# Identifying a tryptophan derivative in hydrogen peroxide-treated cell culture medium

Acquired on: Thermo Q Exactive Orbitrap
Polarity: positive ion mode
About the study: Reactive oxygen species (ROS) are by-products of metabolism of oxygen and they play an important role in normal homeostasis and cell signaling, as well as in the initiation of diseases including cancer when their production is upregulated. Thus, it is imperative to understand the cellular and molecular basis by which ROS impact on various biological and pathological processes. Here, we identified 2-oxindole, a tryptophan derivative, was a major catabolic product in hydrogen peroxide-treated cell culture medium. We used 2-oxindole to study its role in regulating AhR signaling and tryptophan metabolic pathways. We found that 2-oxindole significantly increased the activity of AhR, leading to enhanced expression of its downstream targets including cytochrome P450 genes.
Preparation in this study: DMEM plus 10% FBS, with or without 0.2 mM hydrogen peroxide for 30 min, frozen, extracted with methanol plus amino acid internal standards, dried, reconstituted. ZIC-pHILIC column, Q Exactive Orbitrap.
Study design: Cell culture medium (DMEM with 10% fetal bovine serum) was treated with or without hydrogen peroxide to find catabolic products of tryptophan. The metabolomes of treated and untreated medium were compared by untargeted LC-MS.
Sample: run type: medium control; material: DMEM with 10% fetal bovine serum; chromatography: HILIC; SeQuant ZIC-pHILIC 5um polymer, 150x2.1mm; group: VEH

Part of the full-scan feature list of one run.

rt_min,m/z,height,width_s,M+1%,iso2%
14.29,313.1066,2.4e5,35,6,-
14.29,283.5884,6.5e4,12,-,-
14.29,148.0602,4.4e4,36,-,-
14.29,257.0976,2.9e4,12,-,-
14.29,263.0493,2.5e4,38,-,-
14.36,153.0769,1.1e5,24,-,-
14.36,223.9441,2.8e4,11,-,-
14.36,218.9835,2.8e4,15,-,-
14.38,124.0413,1.2e5,20,-,-
14.38,224.9783,9.8e4,14,10,8
14.38,164.9202,4.7e4,14,-,-
14.38,240.9557,4.4e4,15,-,-
14.38,311.0997,3.7e4,8,-,-
14.38,308.0901,3.0e4,21,35,-
14.41,183.9647,4.0e4,15,-,-
14.43,340.0268,5.8e4,21,-,-
14.43,192.0318,4.8e4,12,-,-
14.43,196.0388,2.8e4,12,-,-
14.50,235.9497,2.8e4,20,-,-
14.52,244.0228,2.2e5,28,-,-
14.52,104.0877,2.1e5,10,-,-
14.52,292.9409,8.2e4,22,-,-
14.52,597.9573,4.3e4,13,-,-
14.52,221.0068,3.7e4,28,-,-
14.52,290.0713,2.8e4,19,-,-
14.54,104.1262,2.6e5,7,-,-
14.54,137.9830,2.0e5,22,-,-
14.54,202.9964,1.6e5,30,-,-
14.54,218.9739,1.1e5,30,-,-
14.54,465.9246,6.9e4,16,-,-
14.54,707.9957,5.6e4,10,-,-
14.54,230.9943,4.1e4,13,-,-
14.54,937.9824,2.8e4,8,-,-
14.54,246.0204,2.7e4,27,-,-
14.57,260.0003,1.5e5,32,-,-
14.57,363.0142,1.3e5,11,-,-
14.57,593.0021,8.1e4,11,15,19
14.57,478.0083,7.2e4,11,-,-
14.57,822.9885,2.9e4,8,-,-
14.59,252.9761,1.4e5,19,-,-
14.59,250.0165,4.2e4,11,-,-
14.59,481.9020,3.5e4,16,-,-
14.59,350.9307,3.2e4,19,-,-
14.59,333.9673,2.9e4,22,-,-
14.59,712.9509,2.9e4,11,-,-
14.61,367.9697,6.2e4,16,-,-
14.61,391.9571,5.0e4,16,-,-
14.61,482.9635,4.3e4,13,-,-
14.61,74.1085,2.9e4,34,-,-
14.61,580.9184,2.5e4,13,-,-
14.63,467.1875,3.6e4,49,-,-
14.63,625.0060,3.0e4,24,31,51
14.65,276.9635,9.1e4,23,-,-
14.65,366.9083,5.1e4,19,-,-
14.65,470.8798,4.1e4,17,-,-
14.65,372.9252,2.6e4,20,-,-
14.68,104.1273,1.5e5,9,-,-
14.68,176.9610,7.8e4,42,-,-
14.68,257.9314,6.7e4,26,-,-
14.68,396.9127,3.9e4,23,-,-
14.68,74.0853,3.0e4,10,-,-
14.70,322.9453,3.1e4,14,-,-
14.70,297.8965,3.1e4,12,-,-
14.72,142.9383,3.3e5,30,-,-
14.72,262.8869,1.2e5,16,-,-
14.72,105.1042,1.0e5,23,-,-
14.72,188.1148,3.0e4,9,-,-
14.72,338.9230,3.0e4,12,-,-
14.72,278.8608,2.6e4,18,-,-
14.76,104.0883,2.2e5,9,-,-
14.76,153.0768,1.1e5,29,-,-
14.76,205.1540,6.6e4,17,-,-
14.76,148.0600,4.6e4,26,-,-
14.76,311.1002,4.5e4,15,-,-
14.76,178.1333,3.7e4,53,-,-
14.78,104.0875,3.6e5,7,-,-
14.78,106.1138,4.2e4,21,-,-
14.81,224.9784,1.1e5,71,-,-
14.81,164.9203,8.8e4,167,-,-
14.81,104.1649,8.7e4,17,-,-
14.83,104.0886,2.6e5,5,-,-
14.83,240.9558,7.3e4,63,-,-
14.83,198.9428,3.9e4,73,-,-
14.83,82.0143,2.6e4,16,-,-
14.85,104.0881,3.1e5,7,-,-
14.85,239.9219,3.1e4,244,-,-
14.87,118.0794,3.9e4,65,-,-
14.87,157.0798,2.5e4,69,-,-
14.90,104.0876,2.7e5,6,-,-
14.90,260.1960,6.6e4,19,-,-
14.94,223.9443,5.4e4,227,-,-
14.94,145.0138,2.8e4,15,-,-
14.99,89.0715,2.8e4,37,-,-
14.99,135.1312,2.6e4,19,-,-
15.04,131.1178,2.9e5,19,5,12
15.08,144.9507,2.6e4,47,-,-
15.22,122.0715,4.5e4,36,-,-
15.31,265.1109,1.9e5,40,12,-
15.31,105.0427,2.8e4,160,-,-
15.36,92.0711,2.5e4,86,-,-
